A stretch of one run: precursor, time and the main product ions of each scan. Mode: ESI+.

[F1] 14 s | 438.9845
top [above 60% of base peak]	403.0084
mid [5-25%]	80.9461; 196.8670; 198.8653; 199.9893; 256.8203; 261.0099; 381.0237; 404.0121
low [below 5%]	96.9204; 206.8939; 207.0160; 254.8277; 257.8606; 272.8459; 274.8452; 382.0332; 421.0258

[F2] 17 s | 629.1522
top [above 60% of base peak]	337.0627
mid [5-25%]	315.0801; 338.0651; 629.1517
low [below 5%]	339.0645

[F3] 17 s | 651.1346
top [above 60% of base peak]	315.0806
high [25-60%]	359.0448
mid [5-25%]	316.0841; 360.0481; 651.1364
low [below 5%]	203.0516; 269.0527; 317.0869; 403.0110; 438.9832

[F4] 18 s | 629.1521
top [above 60% of base peak]	337.0627
mid [5-25%]	315.0803; 338.0651; 629.1538

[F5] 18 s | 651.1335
top [above 60% of base peak]	315.0810; 359.0441
mid [5-25%]	316.0831; 360.0471; 651.1313
low [below 5%]	203.0571; 269.0484; 317.0873; 381.0234; 438.9830

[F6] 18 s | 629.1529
top [above 60% of base peak]	337.0625
mid [5-25%]	315.0807; 338.0658; 629.1552
low [below 5%]	279.0597; 339.0660

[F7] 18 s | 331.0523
top [above 60% of base peak]	331.0547
mid [5-25%]	225.0544; 243.0669; 251.0336; 269.0422; 287.0570; 305.0661
low [below 5%]	82.0643; 185.0251; 203.0496; 212.0625; 214.0573; 257.0149; 259.0119; 261.0784; 274.0203; 279.0965; 305.0283

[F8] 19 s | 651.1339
top [above 60% of base peak]	315.0809; 359.0442
high [25-60%]	651.1348
mid [5-25%]	269.0482; 316.0835; 360.0469
low [below 5%]	203.0544; 301.0382; 317.0877; 337.0696; 375.0214

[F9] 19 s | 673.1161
top [above 60% of base peak]	673.1152
high [25-60%]	315.0818; 337.0614; 381.0256
mid [5-25%]	316.0883; 338.0675; 494.9676
low [below 5%]	182.0410; 199.9941; 339.0706; 359.0433; 382.0391; 396.9993; 403.0107; 418.9799; 455.9541; 568.0162; 671.0980

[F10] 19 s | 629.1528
top [above 60% of base peak]	337.0630
mid [5-25%]	315.0817; 338.0651; 629.1548
low [below 5%]	204.0270; 279.0582; 316.0862

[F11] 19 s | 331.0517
top [above 60% of base peak]	331.0519
mid [5-25%]	199.0779; 213.0536; 225.0554; 234.0296; 243.0678; 261.0762; 269.0473; 287.0583; 305.0664
low [below 5%]	126.0222; 130.0182; 149.0672; 154.0003; 182.0147; 200.0183; 217.0872; 226.0579

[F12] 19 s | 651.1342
top [above 60% of base peak]	315.0810
high [25-60%]	359.0447; 651.1347
mid [5-25%]	316.0900; 360.0482
low [below 5%]	203.0577; 269.0511; 317.0862; 331.0617; 337.0661; 353.0252; 355.0345

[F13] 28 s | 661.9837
top [above 60% of base peak]	659.9843
high [25-60%]	622.0341
mid [5-25%]	203.0548; 269.9385; 289.9542; 295.9072; 315.0806; 316.1419; 353.0242; 359.0464; 389.7781; 421.9760; 445.4016; 448.9802; 565.0992; 623.0455; 629.0229; 659.9035

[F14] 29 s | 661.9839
top [above 60% of base peak]	659.9910
high [25-60%]	622.0209
mid [5-25%]	160.0605; 186.9726; 288.9425; 290.9234; 293.1000; 315.0780; 353.0276; 479.0057; 500.9725; 513.0456; 532.0338; 540.0029; 544.0315; 546.0584; 577.0825; 608.9318

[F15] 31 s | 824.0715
top [above 60% of base peak]	644.0091
high [25-60%]	203.0569
mid [5-25%]	205.0553; 315.0807; 320.8370; 494.9512; 642.9098; 643.8291; 645.0146; 646.0107; 671.0248; 747.0174
low [below 5%]	450.8016; 482.9319; 623.8937; 758.9976; 784.0751

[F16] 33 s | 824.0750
top [above 60% of base peak]	644.0079
high [25-60%]	203.0545
mid [5-25%]	174.8840; 206.0830; 219.0392; 274.0914; 290.8593; 315.0839; 383.1111; 437.5146; 479.7730; 616.0219; 643.7433; 644.9724; 645.0297; 674.0101; 718.9216
low [below 5%]	150.9811

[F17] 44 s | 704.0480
top [above 60% of base peak]	644.0125
mid [5-25%]	645.0119
low [below 5%]	339.8658; 374.9340; 452.7870; 484.9187; 485.1083; 497.9707; 558.9885; 597.7429; 624.8876; 626.4539; 640.9792; 643.6641; 643.8984; 661.0287; 665.9587

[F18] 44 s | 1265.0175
top [above 60% of base peak]	644.0138
mid [5-25%]	348.0319; 554.8085; 644.9565; 645.0170; 646.0026; 647.2158; 742.2062; 819.3253; 840.7840; 887.2252; 989.6711; 1057.6342; 1095.6641; 1095.9180; 1118.7261; 1192.9467; 1213.8292

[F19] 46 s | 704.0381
top [above 60% of base peak]	644.0111
mid [5-25%]	645.0142
low [below 5%]	392.9120; 396.9236; 438.8405; 576.4213; 602.0156; 608.0195; 622.0191; 630.9290; 635.8800; 641.5068; 641.8766; 646.0090; 677.9919; 701.9139

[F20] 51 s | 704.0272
top [above 60% of base peak]	644.0077
high [25-60%]	645.0168
mid [5-25%]	643.7338
low [below 5%]	84.0824; 322.8782; 482.9437; 538.8143; 562.8269; 576.7328; 583.8420; 592.9502; 604.9714; 643.8806; 644.6845; 645.9746; 648.9086

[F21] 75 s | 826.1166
top [above 60% of base peak]	622.0280
high [25-60%]	205.1001
mid [5-25%]	140.0690; 146.0595; 159.0970; 188.0462; 188.0708; 205.1283; 206.0985; 223.0439; 539.9951; 560.9796; 582.0058; 623.0516; 644.0283; 722.8679; 726.7938; 732.7592

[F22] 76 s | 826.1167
top [above 60% of base peak]	622.0304
mid [5-25%]	146.0645; 188.0701; 205.1003; 353.9431; 399.0573; 623.0356; 644.0134
low [below 5%]	204.8221; 249.0589; 293.1838; 305.0002; 411.9841; 619.6959; 624.0331; 716.7618; 722.8509; 792.0477

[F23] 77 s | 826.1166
top [above 60% of base peak]	622.0270
high [25-60%]	188.0698; 205.0972
mid [5-25%]	206.1012; 623.0292
low [below 5%]	107.0894; 203.0539; 227.9198; 417.9742; 444.0213; 485.1394; 536.8347; 539.9996; 621.8906; 644.0044; 683.0300; 708.4910; 751.3838

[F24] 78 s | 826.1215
top [above 60% of base peak]	622.0305
high [25-60%]	205.0985
mid [5-25%]	188.0717; 558.0093; 623.0308
low [below 5%]	172.8483; 206.1015; 373.9630; 393.9933; 477.9944; 488.0135; 540.0112; 572.0608; 622.1212; 624.0301; 643.9844; 644.0222; 648.0314

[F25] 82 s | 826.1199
top [above 60% of base peak]	622.0282
high [25-60%]	205.0988
mid [5-25%]	188.0701; 249.0616; 623.0319
low [below 5%]	146.0595; 206.0995; 206.1123; 540.0048; 624.0316; 644.0234

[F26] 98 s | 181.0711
top [above 60% of base peak]	181.0735
mid [5-25%]	100.9415; 112.9531; 124.0543; 130.9651; 139.9589; 140.9489; 150.9599; 159.9726
low [below 5%]	141.9607

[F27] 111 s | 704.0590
top [above 60% of base peak]	644.0103
mid [5-25%]	83.0210; 645.0146
low [below 5%]	84.0813; 87.0950; 512.9024; 622.0254; 631.7180; 648.6548

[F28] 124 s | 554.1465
top [above 60% of base peak]	214.0544
high [25-60%]	152.0699
mid [5-25%]	121.0844; 165.0657; 167.0992; 184.1010; 196.0390; 215.0603; 216.0591; 216.0770; 229.9864; 341.0928; 342.1013; 396.9843; 405.9947; 416.8621; 451.9160; 470.9095

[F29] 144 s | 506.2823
top [above 60% of base peak]	506.2820
mid [5-25%]	116.0710; 159.0961; 175.1173; 238.0803; 288.2029; 294.1061; 355.1399; 358.8897; 369.1287; 402.2990; 459.2506; 459.9268; 488.3102; 492.7432; 501.5377; 501.7876; 502.7786

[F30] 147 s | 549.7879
top [above 60% of base peak]	549.7916
mid [5-25%]	110.0698; 296.1516; 297.1439; 324.1396
low [below 5%]	169.0731; 175.1175; 183.1116; 196.0931; 359.2016; 394.1329; 454.1742; 459.0657; 465.2124; 472.2985; 473.2386; 488.3147; 540.7787

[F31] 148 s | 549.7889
top [above 60% of base peak]	549.7880
mid [5-25%]	110.0710; 159.0895; 175.1243; 271.1808; 293.0184; 296.1524; 324.1454; 476.2538
low [below 5%]	195.0801; 216.1063; 259.8654; 452.2266; 473.7594; 488.3127; 491.5087; 506.2846; 528.6894

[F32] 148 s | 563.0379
top [above 60% of base peak]	293.0170
mid [5-25%]	135.0020; 167.1159; 292.9258; 294.0266; 295.0181; 295.0658; 297.2479; 311.0215; 316.0059; 329.0080; 374.9461; 491.9676; 561.2961
low [below 5%]	350.9643; 560.7736

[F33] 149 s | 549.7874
top [above 60% of base peak]	549.7905
mid [5-25%]	110.0702; 133.0850; 159.0918; 170.0619; 173.1315; 254.1535; 271.1793; 296.1523; 306.1205; 324.1439; 342.1535; 387.1662; 435.1945; 442.2422; 452.2127; 460.2426; 483.0100

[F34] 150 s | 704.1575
top [above 60% of base peak]	644.0102
high [25-60%]	274.0941
mid [5-25%]	138.0529; 169.1313; 173.1319; 186.0771; 196.0603; 200.0960; 204.0906; 282.1749; 292.1010; 293.1359; 428.2499; 521.1766; 627.0027; 645.0051; 646.0110; 665.3747

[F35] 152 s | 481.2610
top [above 60% of base peak]	481.2645
mid [5-25%]	86.0965; 132.9876; 135.0006; 179.0426; 188.9570; 234.1282; 301.0899; 307.0773; 309.0605; 350.9035; 379.0482; 379.1639; 379.4102; 416.6819; 419.2900; 428.4223; 442.8845

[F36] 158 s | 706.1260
top [above 60% of base peak]	644.0147
mid [5-25%]	83.0197; 86.0955; 156.0857; 173.1303; 186.0717; 201.1202; 274.1001; 291.2059; 456.7510; 491.7814; 549.1060; 574.9172; 607.6534; 620.3452; 645.0154; 658.8605; 706.1155

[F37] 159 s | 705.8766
top [above 60% of base peak]	644.0085
mid [5-25%]	126.0530; 127.0867; 129.0708; 197.1262; 209.0873; 271.1267; 344.1939; 367.1671; 407.2514; 456.2422; 491.2769; 594.9876; 596.2440; 641.5040; 643.9426; 645.0167; 697.4000

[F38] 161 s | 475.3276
top [above 60% of base peak]	475.3323
mid [5-25%]	86.0940; 112.0709; 174.8777; 176.9016; 195.0885; 221.1194; 245.1838; 303.1291; 344.1133; 368.1627; 372.0337; 375.0065; 380.8675; 412.0748; 432.9487; 437.1296; 470.7792

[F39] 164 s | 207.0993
top [above 60% of base peak]	207.1004
mid [5-25%]	80.9447; 99.0418; 162.0085; 185.0228; 195.0197

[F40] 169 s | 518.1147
top [above 60% of base peak]	518.1169
high [25-60%]	324.0724; 342.0809
mid [5-25%]	203.0347; 220.0306; 243.1264; 270.0367; 277.0502; 283.0495; 285.1228; 313.2184; 325.0731; 326.0616; 327.0721; 344.0715; 383.9764; 410.9493; 481.1037

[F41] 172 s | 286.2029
top [above 60% of base peak]	286.2042
high [25-60%]	85.0265
mid [5-25%]	97.1014; 130.0311; 144.1039; 227.1321; 228.1313
low [below 5%]	103.0355; 142.9859; 166.0391; 169.0178; 199.0336; 213.1626; 263.0803; 265.0784; 282.9880; 283.0880; 284.1615

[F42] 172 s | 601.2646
top [above 60% of base peak]	301.1201; 601.2714
high [25-60%]	255.1144; 301.1551
mid [5-25%]	240.0896; 283.1095; 284.1306; 285.1274; 286.1432; 299.1336; 300.1471; 302.1524; 303.1290; 411.1612; 472.2472; 479.1175; 484.8241; 570.4717

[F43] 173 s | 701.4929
top [above 60% of base peak]	644.0076
high [25-60%]	701.4883
low [below 5%]	83.0191; 218.9288; 325.0632; 339.7980; 382.9962; 462.8242; 472.0698; 495.9743; 496.7558; 532.7020; 613.0026; 618.4050; 644.0969; 645.0164; 645.4770; 663.1190

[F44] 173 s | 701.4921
top [above 60% of base peak]	644.0110
mid [5-25%]	83.0240; 166.0522; 459.0638; 526.2391; 540.7766; 564.9937; 601.8210; 608.8910; 645.0142; 701.4957
low [below 5%]	204.0867; 274.0899; 468.9896; 570.7349; 644.3428; 647.7357; 662.9895

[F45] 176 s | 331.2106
top [above 60% of base peak]	331.2108
high [25-60%]	208.9998
mid [5-25%]	98.9763; 141.0669; 149.0624; 190.9960; 208.9379; 227.2154; 231.0896; 241.1041; 264.1072; 271.2101; 274.1183; 280.0939; 295.1971; 296.2049; 302.1175; 313.1811

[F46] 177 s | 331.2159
top [above 60% of base peak]	301.1167
high [25-60%]	101.0591; 127.1105; 187.1447; 190.9919; 205.9888; 208.9937; 210.8974; 232.9979; 241.0988; 249.1459; 250.0708; 253.1951; 256.9986; 257.1852; 275.1777; 286.1674; 313.2132

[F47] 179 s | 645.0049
top [above 60% of base peak]	158.0192; 271.9908; 300.9833; 444.8162; 529.2300; 556.7984; 580.9437
high [25-60%]	172.0025; 203.0120; 323.0193; 388.9989; 514.7382; 536.7220; 569.2072; 583.0317; 587.0938; 600.8975; 642.3456

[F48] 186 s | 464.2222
top [above 60% of base peak]	464.2210
mid [5-25%]	83.1162; 99.9878; 118.0658; 154.1620; 253.1990; 254.1964; 286.1265; 289.2186; 296.2095; 296.8379; 297.1275; 303.1725; 353.0326; 354.9715; 362.8788; 402.9947; 460.7321

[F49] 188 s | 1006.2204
top [above 60% of base peak]	644.0090
mid [5-25%]	340.0591; 358.8929; 466.2131; 642.2922; 645.0123; 677.9006; 747.2640; 780.7166; 792.7014; 812.7639; 823.4292; 837.0916; 859.5522; 942.8127; 946.8635; 986.7402; 1001.6973

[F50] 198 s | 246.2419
top [above 60% of base peak]	246.2455
mid [5-25%]	148.0132; 187.7814; 227.1357; 228.2387; 229.0606
low [below 5%]	143.0203; 186.9744

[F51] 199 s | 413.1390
top [above 60% of base peak]	142.9387
mid [5-25%]	135.0013; 147.1143; 154.0015; 160.9471; 173.0759; 204.8937; 205.9863; 213.1590; 225.1054; 284.8375; 287.9800; 295.0393; 362.9256; 364.9240; 395.2011

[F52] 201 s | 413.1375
top [above 60% of base peak]	142.9386
mid [5-25%]	161.1299; 264.1626; 413.1346
low [below 5%]	107.0872; 141.0727; 209.1134; 211.0075; 211.1525; 213.1014; 219.1929; 227.1844; 254.1925; 332.2249; 350.8984; 352.1568; 354.9853; 411.3267

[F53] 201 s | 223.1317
top [above 60% of base peak]	223.1328
mid [5-25%]	135.0859; 165.1287; 200.1038; 206.1167

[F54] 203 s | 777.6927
top [above 60% of base peak]	731.6851
high [25-60%]	777.7005
mid [5-25%]	84.0422; 171.1116; 248.9044; 274.1076; 334.8781; 350.9671; 379.9540; 387.3148; 512.0151; 549.6319; 604.7817; 633.7507; 672.0688; 697.6425; 732.6929; 740.2150

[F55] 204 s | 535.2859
top [above 60% of base peak]	359.2547
mid [5-25%]	159.1146; 177.9411; 178.9531; 221.0747; 222.8822; 276.0087; 347.1884; 359.2144; 360.2505; 361.0977; 361.2584; 377.2668; 430.5050; 435.0416; 468.1784; 476.0026; 486.1902

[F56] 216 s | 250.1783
top [above 60% of base peak]	250.1794
mid [5-25%]	164.4575

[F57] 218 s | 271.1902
top [above 60% of base peak]	271.1897
mid [5-25%]	83.0810; 195.1393; 226.0416; 239.1017; 255.1672
low [below 5%]	163.1530; 247.0208; 255.1401; 266.8481; 269.2417

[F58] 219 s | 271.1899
top [above 60% of base peak]	253.1790; 255.1623
high [25-60%]	223.0880; 251.0404
mid [5-25%]	181.0816; 217.1528

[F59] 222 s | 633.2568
top [above 60% of base peak]	299.1405; 633.2552
mid [5-25%]	139.1062; 172.9886; 188.0880; 205.0941; 241.0977; 243.1073; 271.1064; 273.1224; 301.1454; 327.0999; 427.1546; 429.1629; 459.3526; 460.3538; 573.2277; 631.6182

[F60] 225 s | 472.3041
top [above 60% of base peak]	472.3072
mid [5-25%]	80.9465; 216.1375; 258.9496; 278.8589; 278.9136; 285.9298; 294.9016; 296.8619; 296.8986; 375.6796; 379.8922; 406.7646; 411.9133; 416.3245; 455.3101; 457.2946; 470.2869

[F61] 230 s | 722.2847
top [above 60% of base peak]	299.1409; 418.1447
high [25-60%]	300.1472; 436.1536; 704.2768; 705.2711
mid [5-25%]	132.0110; 180.1056; 226.1108; 273.1253; 275.1332; 287.1437; 393.0539; 419.1416; 559.2562; 625.1885; 659.1832; 722.2845

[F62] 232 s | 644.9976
top [above 60% of base peak]	405.0959; 422.9669; 441.0527; 464.8895; 471.2931; 524.8143; 537.2375; 553.7349; 572.0333; 642.9690
high [25-60%]	370.9814; 440.6958; 440.8480; 526.9412; 537.0599; 557.0476; 585.0142; 600.1761

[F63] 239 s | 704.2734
top [above 60% of base peak]	644.0054
high [25-60%]	299.1389; 645.0157
mid [5-25%]	80.9478; 137.0080; 214.0170; 349.1353; 418.1552; 419.1422; 420.1238; 596.9455; 625.2488; 630.9099; 631.1492; 640.9185; 656.2047; 659.8401; 704.2767

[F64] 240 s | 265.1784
top [above 60% of base peak]	265.1789
mid [5-25%]	84.9406; 97.0619; 104.0734; 135.1206; 143.1423; 163.0096; 179.0252; 198.9346; 225.1746; 244.9859; 249.1908; 253.9318

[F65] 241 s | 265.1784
top [above 60% of base peak]	265.1795
mid [5-25%]	236.0925
low [below 5%]	230.8422

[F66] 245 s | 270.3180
top [above 60% of base peak]	270.3179
mid [5-25%]	268.0490
low [below 5%]	124.0893; 148.1249; 154.9383; 169.1190; 199.1109; 246.9233; 250.9702

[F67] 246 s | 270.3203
top [above 60% of base peak]	127.0877; 177.1269; 187.2207; 233.1918; 236.9817; 251.2001
high [25-60%]	136.1190; 197.0756; 230.9886

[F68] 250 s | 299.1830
top [above 60% of base peak]	299.1847
mid [5-25%]	121.1026; 135.1165; 186.0897; 226.0440; 233.1895; 237.1745; 239.1198; 239.1979; 253.1963; 256.9309; 265.1017; 291.0849
low [below 5%]	90.9746; 128.9880; 282.2192; 282.2809

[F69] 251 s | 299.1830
top [above 60% of base peak]	299.1837
mid [5-25%]	80.9453; 95.0860; 161.9675; 168.1127; 253.1743; 255.1136; 263.2308; 271.1480; 274.7958; 279.2404; 280.2224
low [below 5%]	243.1376

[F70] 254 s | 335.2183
top [above 60% of base peak]	83.0839; 292.1784; 311.1924; 333.2089
high [25-60%]	97.0928; 137.0557; 230.8848; 276.9463; 317.1579

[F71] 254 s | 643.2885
top [above 60% of base peak]	643.2859
high [25-60%]	283.0225; 325.0177; 385.2747; 439.6607; 461.2110; 467.1553; 478.2970; 504.8549
mid [5-25%]	358.2109; 361.2812; 368.1459; 442.3326; 518.1549; 582.8792; 583.0073; 596.0135; 625.2958

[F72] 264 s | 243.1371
top [above 60% of base peak]	243.1399
mid [5-25%]	98.9869; 127.0334; 132.9893; 163.1147

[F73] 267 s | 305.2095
top [above 60% of base peak]	305.2103
mid [5-25%]	279.2545
low [below 5%]	135.9273; 171.0531; 203.1801; 212.2421; 243.1434; 247.1892; 249.1030; 262.9970; 279.1552

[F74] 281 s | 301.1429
top [above 60% of base peak]	301.1443
mid [5-25%]	85.0990; 97.1003; 113.1288; 127.0786; 135.1171; 153.1649; 163.1458; 165.1676; 168.1444; 191.1819; 202.0045; 241.2181; 245.0807; 247.2441; 265.2689; 266.2585; 283.2644

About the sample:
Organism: Homo sapiens
Instrument: maXis
Project: DrugMetabolism
Tags: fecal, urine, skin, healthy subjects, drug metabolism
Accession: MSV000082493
